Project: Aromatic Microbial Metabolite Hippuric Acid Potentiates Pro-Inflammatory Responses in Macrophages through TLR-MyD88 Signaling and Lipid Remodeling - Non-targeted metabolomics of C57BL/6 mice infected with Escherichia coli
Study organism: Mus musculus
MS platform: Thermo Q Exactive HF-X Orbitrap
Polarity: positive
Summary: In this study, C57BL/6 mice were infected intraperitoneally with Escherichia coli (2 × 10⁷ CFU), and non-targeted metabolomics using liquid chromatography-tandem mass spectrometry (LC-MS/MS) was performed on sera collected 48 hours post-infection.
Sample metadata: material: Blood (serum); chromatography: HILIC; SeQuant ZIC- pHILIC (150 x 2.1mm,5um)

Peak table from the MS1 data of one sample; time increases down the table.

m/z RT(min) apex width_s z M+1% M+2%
216.1964 1.91 2.7e6 10 1 13 -
228.1781 1.91 2.0e5 8 - - -
256.1760 1.93 2.0e6 9 1 11 -
185.1290 1.93 1.8e6 10 - - -
253.1552 1.93 1.1e6 54 - - -
343.2961 1.93 8.0e5 6 - - -
240.2328 1.93 2.3e5 5 - - -
446.1208 1.93 1.2e5 54 - - -
212.1497 1.95 5.0e6 6 - - -
83.0606 1.95 1.5e6 75 - - -
125.0601 1.95 8.1e5 32 - - -
199.0971 1.95 6.4e5 20 - - -
261.1215 1.95 3.9e5 7 - - -
177.1126 1.95 3.8e5 7 - - -
264.1448 1.95 2.8e5 10 - - -
116.1073 1.95 2.7e5 19 - - -
184.1701 1.95 2.7e5 16 - - -
89.0599 1.97 4.3e6 5 - - -
115.0869 1.97 3.9e6 5 - - -
172.0972 1.97 3.9e6 5 - - -
152.1002 1.97 3.4e6 5 - - -
130.0866 1.97 3.3e6 5 - - -
185.0826 1.97 3.1e6 5 - - -
126.0665 1.97 2.6e6 3 - - -
221.1703 1.97 2.6e6 5 2 27 -
133.0862 1.97 2.3e6 5 - - -
143.0819 1.97 2.1e6 5 - - -
210.0800 1.97 2.0e6 5 - - -
174.1129 1.97 1.8e6 5 - - -
110.0506 1.97 1.6e6 3 - - -
101.0697 1.97 1.5e6 3 - - -
147.0556 1.97 9.8e5 5 - - -
138.0916 1.97 9.5e5 5 - - -
257.1500 1.97 9.4e5 7 - - -
318.1552 1.97 9.0e5 6 - - -
228.1236 1.97 8.6e5 5 - - -
139.0506 1.97 8.4e5 9 - - -
216.1236 1.97 8.1e5 5 - - -
156.1023 1.97 8.1e5 5 - - -
188.1285 1.97 8.0e5 5 - - -
160.0972 1.97 8.0e5 6 - - -
142.0866 1.97 7.8e5 6 - - -
171.0656 1.97 6.0e5 5 - - -
128.1073 1.97 6.0e5 6 - - -
152.0710 1.97 5.7e5 7 - - -
173.1289 1.97 5.6e5 3 - - -
342.2030 1.97 5.4e5 8 - - -
127.0869 1.97 5.1e5 6 - - -
128.0709 1.97 4.5e5 8 - - -
180.1024 1.97 3.9e5 6 - - -
142.1230 1.97 3.8e5 17 - - -
210.1130 1.97 3.7e5 7 - - -
143.0707 1.97 3.6e5 10 - - -
232.1185 1.97 3.6e5 9 - - -
154.0866 1.97 3.4e5 9 - - -
129.1026 1.97 3.4e5 8 - - -
112.0760 1.97 2.9e5 11 - - -
166.0867 1.97 2.7e5 11 - - -
125.0713 1.97 2.7e5 6 - - -
200.1287 1.97 2.6e5 21 - - -
262.1291 1.97 2.0e5 16 - - -
258.1343 1.97 1.8e5 7 - - -
191.1283 1.97 1.8e5 10 - - -
86.0603 1.99 2.8e6 19 - - -
158.0815 1.99 1.8e6 5 - - -
246.1341 1.99 4.9e5 11 - - -
244.1184 1.99 4.9e5 10 - - -
226.1079 1.99 4.6e5 11 - - -
261.1603 1.99 4.6e5 7 - - -
95.0607 1.99 4.3e5 20 - - -
148.0972 1.99 3.6e5 30 - - -
146.0815 1.99 2.6e5 14 - - -
99.0556 1.99 2.5e5 28 - - -
208.1549 1.99 2.1e5 16 - - -
224.1286 2.00 4.2e6 16 - - -
194.1180 2.00 3.4e6 11 - - -
144.9826 2.00 1.7e6 20 - - -
112.0872 2.00 8.8e5 17 - - -
193.0953 2.00 8.3e5 9 - - -
176.9717 2.00 8.1e5 7 - - -
423.1835 2.00 7.2e5 16 - - -
147.0808 2.00 6.5e5 11 - - -
239.1065 2.00 6.3e5 8 - - -
222.1129 2.00 5.6e5 17 - - -
445.1656 2.00 5.1e5 16 - - -
155.1295 2.00 3.5e5 14 - - -
274.1765 2.00 3.3e5 6 - - -
216.0669 2.00 3.1e5 17 - - -
130.0502 2.00 2.9e5 8 - - -
210.1342 2.00 2.9e5 18 - - -
132.0659 2.00 2.4e5 8 - - -
123.0848 2.00 2.1e5 20 - - -
98.0968 2.00 2.1e5 9 - - -
172.1103 2.00 2.0e5 10 - - -
198.9537 2.00 1.9e5 6 - - -
97.0763 2.00 1.8e5 12 - - -
189.1239 2.00 1.5e5 11 - - -
178.1078 2.00 1.4e5 11 - - -
234.0776 2.02 5.2e6 23 1 8 -
315.1589 2.02 2.0e6 10 1 12 -
